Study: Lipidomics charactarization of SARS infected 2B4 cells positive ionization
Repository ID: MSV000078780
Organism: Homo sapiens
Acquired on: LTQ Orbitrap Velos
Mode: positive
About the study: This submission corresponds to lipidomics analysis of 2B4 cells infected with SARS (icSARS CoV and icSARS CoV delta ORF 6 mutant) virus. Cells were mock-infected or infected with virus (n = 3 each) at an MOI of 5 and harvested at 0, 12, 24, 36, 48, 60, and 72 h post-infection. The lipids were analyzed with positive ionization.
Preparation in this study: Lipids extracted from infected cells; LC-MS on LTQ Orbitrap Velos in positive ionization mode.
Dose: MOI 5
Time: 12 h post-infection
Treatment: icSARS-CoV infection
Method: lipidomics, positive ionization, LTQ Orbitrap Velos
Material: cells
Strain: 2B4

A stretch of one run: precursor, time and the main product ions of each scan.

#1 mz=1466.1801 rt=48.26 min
m/z intensity
706.5463 2.7
718.6564 2.5
719.6385 3.9
720.6260 88.8
721.6088 4.0
734.6290 14.2
745.7732 2.4
746.6235 100.0
747.6110 4.8
748.6750 3.4
760.6276 14.9
903.6831 7.7
929.6641 6.9
1407.1707 7.6

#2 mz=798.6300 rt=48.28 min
m/z intensity
184.0195 100.0
185.0187 18.3
186.0049 4.9
657.6703 5.6
664.4590 3.0
675.5591 2.4
739.5483 3.2
755.5278 20.9

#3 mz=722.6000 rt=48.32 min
m/z intensity
184.0176 100.0
184.9926 32.9
186.0018 11.5
364.2289 6.3
663.4705 15.2

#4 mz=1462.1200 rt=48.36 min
m/z intensity
478.2943 3.7
690.6591 5.8
716.6635 38.4
717.7766 2.5
718.6093 100.0
720.7043 30.9
730.7148 14.3
732.7128 26.9
742.4677 8.9
744.6759 99.8
746.7284 33.6
758.6407 20.6
759.6128 5.6
760.6512 7.9
761.7389 7.6
772.6320 3.3
803.8480 2.5
901.8690 4.6
928.0381 5.6
942.7274 3.9
1056.8597 2.8
1403.0771 14.3

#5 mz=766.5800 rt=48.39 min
m/z intensity
184.0435 51.9
378.2874 14.4
379.2844 2.7
389.3068 6.7
390.2922 4.6
404.3232 3.7
526.3444 5.1
625.5450 100.0
626.1534 5.3
707.5548 17.5
723.5425 4.0
748.6267 4.2

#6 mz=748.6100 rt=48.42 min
m/z intensity
184.0840 100.0
185.0552 26.8
186.0457 11.2
364.2711 16.4
385.2954 6.9
730.5629 3.0

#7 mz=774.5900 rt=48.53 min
m/z intensity
184.0276 100.0
185.0281 9.2
186.0852 3.3
385.2655 3.0
390.2628 10.3
633.5362 2.5
731.5422 13.1
756.6714 2.1

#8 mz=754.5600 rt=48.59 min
m/z intensity
361.2411 15.9
362.2572 25.7
363.2505 16.7
364.2282 5.2
365.2417 7.1
366.2393 2.8
390.2766 4.6
391.2899 3.0
392.2897 63.5
393.2767 100.0
394.2656 54.4
613.5516 65.2
695.5009 6.2
736.5859 32.1

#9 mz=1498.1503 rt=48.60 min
m/z intensity
603.5913 23.9
704.7004 23.8
716.7703 47.4
720.6215 48.6
734.1422 60.6
735.6909 35.8
736.6244 30.4
737.7883 70.4
738.6562 27.8
751.8706 28.0
752.6516 36.0
761.6926 34.5
763.0748 100.0
766.6809 43.7
775.6569 23.2
776.7578 25.6
782.7070 24.0
792.6874 90.0
794.9064 32.7
969.8497 25.0
1351.1047 37.5
1351.9258 25.8

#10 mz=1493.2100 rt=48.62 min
m/z intensity
720.6354 8.5
721.7112 4.7
732.5839 6.6
733.6844 6.6
735.6689 2.5
745.5809 3.1
746.6225 96.4
747.6274 100.0
748.6683 4.1
760.6519 22.8
761.6115 23.1
772.6671 10.7
773.6694 9.6
774.6381 2.1
787.6555 3.5
929.6953 7.3
930.7786 7.8
1434.1730 8.6

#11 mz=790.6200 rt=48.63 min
m/z intensity
184.0420 37.1
185.0320 10.1
186.0090 3.7
406.3601 4.9
605.5776 100.0
606.2042 4.5
649.5349 16.0
731.5169 2.1
747.5267 4.3

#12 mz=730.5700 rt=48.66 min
m/z intensity
184.0114 16.9
339.2657 15.1
340.2794 20.7
341.2692 12.4
390.2641 60.8
391.2590 100.0
392.2816 64.5
589.5767 43.7
712.5995 26.9
